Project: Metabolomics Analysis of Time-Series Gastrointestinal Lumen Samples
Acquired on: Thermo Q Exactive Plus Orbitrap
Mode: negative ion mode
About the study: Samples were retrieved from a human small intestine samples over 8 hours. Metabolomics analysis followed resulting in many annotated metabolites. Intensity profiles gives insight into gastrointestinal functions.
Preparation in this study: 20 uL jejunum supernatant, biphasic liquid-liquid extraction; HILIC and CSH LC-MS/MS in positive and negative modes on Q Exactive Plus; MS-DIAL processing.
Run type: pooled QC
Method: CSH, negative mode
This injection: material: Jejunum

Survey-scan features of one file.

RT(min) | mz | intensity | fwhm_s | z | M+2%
1.82 | 118.0281 | 1.1e5 | 6 | - | -
1.83 | 419.2552 | 3.0e5 | 4 | - | -
1.83 | 462.2972 | 1.8e5 | 2 | - | -
1.84 | 363.2293 | 6.6e5 | 3 | - | -
1.84 | 373.2577 | 2.1e5 | 3 | - | -
1.84 | 282.2506 | 1.3e5 | 4 | - | -
1.84 | 332.2693 | 1.3e5 | 4 | - | -
1.85 | 314.9265 | 2.8e5 | 4 | - | -
1.85 | 365.2261 | 2.5e5 | 3 | - | -
1.85 | 288.9076 | 2.4e5 | 4 | - | -
1.85 | 254.9595 | 2.4e5 | 4 | - | -
1.85 | 166.0313 | 1.9e5 | 5 | - | -
1.85 | 396.9290 | 1.6e5 | 3 | - | -
1.85 | 299.0049 | 1.6e5 | 3 | - | -
1.85 | 144.9731 | 1.0e5 | 5 | - | -
1.86 | 577.3572 | 9.1e5 | 3 | 1 | -
1.86 | 553.3128 | 7.0e5 | 3 | 1 | 36
1.86 | 286.9107 | 5.8e5 | 4 | - | -
1.86 | 126.9995 | 2.5e5 | 17 | - | -
1.86 | 233.9228 | 2.1e5 | 5 | - | -
1.86 | 374.8931 | 1.8e5 | 3 | - | -
1.86 | 220.0188 | 1.3e5 | 4 | - | -
1.86 | 246.9800 | 1.1e5 | 4 | - | -
1.87 | 232.9780 | 3.8e5 | 5 | - | -
1.87 | 292.8902 | 2.8e5 | 5 | - | -
1.87 | 234.9195 | 2.5e5 | 6 | - | -
1.87 | 517.3362 | 1.6e5 | 2 | - | -
1.87 | 209.9330 | 1.5e5 | 3 | - | -
1.87 | 310.9008 | 2.3e5 | 5 | - | -
1.87 | 323.2190 | 2.2e5 | 3 | - | -
1.87 | 292.9446 | 1.9e5 | 5 | - | -
1.87 | 262.0198 | 1.6e5 | 3 | - | -
1.87 | 414.8858 | 1.4e5 | 3 | - | -
1.87 | 434.8591 | 1.4e5 | 3 | - | -
1.87 | 148.1115 | 1.3e5 | 2 | - | -
1.87 | 642.3600 | 1.1e5 | 2 | - | -
1.87 | 213.0214 | 1.1e5 | 3 | - | -
1.88 | 215.0032 | 3.1e5 | 5 | - | -
1.88 | 218.0050 | 1.4e5 | 5 | - | -
1.88 | 197.0471 | 1.1e5 | 3 | - | -
1.89 | 212.9258 | 2.2e5 | 5 | - | -
1.89 | 212.0148 | 1.1e6 | 2 | - | -
1.89 | 256.2352 | 2.3e5 | 4 | - | -
1.89 | 156.9957 | 2.1e5 | 2 | - | -
1.89 | 211.2265 | 2.0e5 | 2 | - | -
1.90 | 380.2140 | 5.0e5 | 4 | - | -
1.90 | 139.0054 | 3.2e5 | 2 | - | -
1.91 | 443.2372 | 1.0e6 | 5 | - | -
1.91 | 612.5088 | 7.3e5 | 4 | - | -
1.91 | 437.2200 | 5.9e5 | 5 | - | -
1.91 | 293.1748 | 5.5e5 | 4 | - | -
1.92 | 663.4559 | 1.0e6 | 4 | - | -
1.92 | 455.1921 | 8.3e5 | 2 | - | -
1.92 | 139.8679 | 3.0e5 | 2 | - | -
1.92 | 378.2741 | 2.8e5 | 2 | - | -
1.92 | 417.2658 | 4.1e5 | 2 | - | -
1.92 | 363.2140 | 4.1e5 | 4 | - | -
1.92 | 489.3050 | 2.5e5 | 2 | - | -
1.93 | 337.1904 | 1.1e6 | 5 | - | -
1.93 | 302.2195 | 6.6e5 | 4 | - | -
1.93 | 657.4383 | 6.3e5 | 3 | - | -
1.93 | 345.2399 | 3.5e5 | 5 | - | -
1.94 | 304.2101 | 9.3e5 | 3 | - | -
1.94 | 343.2442 | 6.7e5 | 4 | - | -
1.94 | 664.4597 | 4.2e5 | 3 | - | -
1.94 | 139.8706 | 2.1e5 | 3 | - | -
1.94 | 212.0150 | 1.1e6 | 4 | - | -
1.94 | 607.4922 | 9.1e5 | 2 | - | -
1.94 | 464.2813 | 6.9e5 | 5 | - | -
1.94 | 363.2405 | 3.4e5 | 5 | - | -
1.95 | 156.0108 | 7.3e5 | 26 | - | -
1.96 | 454.1986 | 5.0e5 | 2 | - | -
1.96 | 363.2292 | 4.9e5 | 2 | - | -
1.96 | 253.2159 | 3.0e5 | 4 | - | -
1.99 | 246.9799 | 1.4e5 | 8 | - | -
1.99 | 202.9443 | 2.4e5 | 6 | - | -
1.99 | 327.2893 | 1.3e5 | 3 | - | -
2.00 | 212.1323 | 1.1e6 | 2 | - | -
2.00 | 461.2893 | 4.2e5 | 3 | 1 | -
2.00 | 142.9772 | 3.4e5 | 20 | - | -
2.00 | 437.2443 | 2.2e5 | 3 | - | -
2.00 | 425.2348 | 1.8e5 | 3 | - | -
2.00 | 503.2120 | 1.7e5 | 2 | - | -
2.00 | 212.9257 | 1.5e5 | 6 | - | -
2.00 | 200.9485 | 1.3e5 | 3 | - | -
2.00 | 213.0219 | 1.3e5 | 7 | - | -
2.01 | 582.3758 | 4.7e5 | 4 | 1 | -
2.01 | 411.2503 | 2.8e5 | 3 | 1 | 53
2.01 | 577.3573 | 2.7e5 | 3 | - | -
2.01 | 555.3102 | 1.2e5 | 2 | - | -
2.02 | 234.9195 | 3.7e5 | 13 | - | -
2.02 | 553.3130 | 2.6e5 | 3 | - | -
2.02 | 437.2893 | 2.3e5 | 3 | - | -
2.02 | 124.9666 | 1.6e5 | 7 | - | -
2.03 | 310.9008 | 2.6e5 | 12 | - | -
2.03 | 211.2264 | 1.1e5 | 7 | - | -
2.03 | 276.9417 | 1.1e5 | 7 | - | -
2.04 | 286.9107 | 5.5e5 | 6 | - | -
2.04 | 210.9302 | 5.4e5 | 9 | - | -
2.05 | 288.9076 | 2.7e5 | 5 | - | -
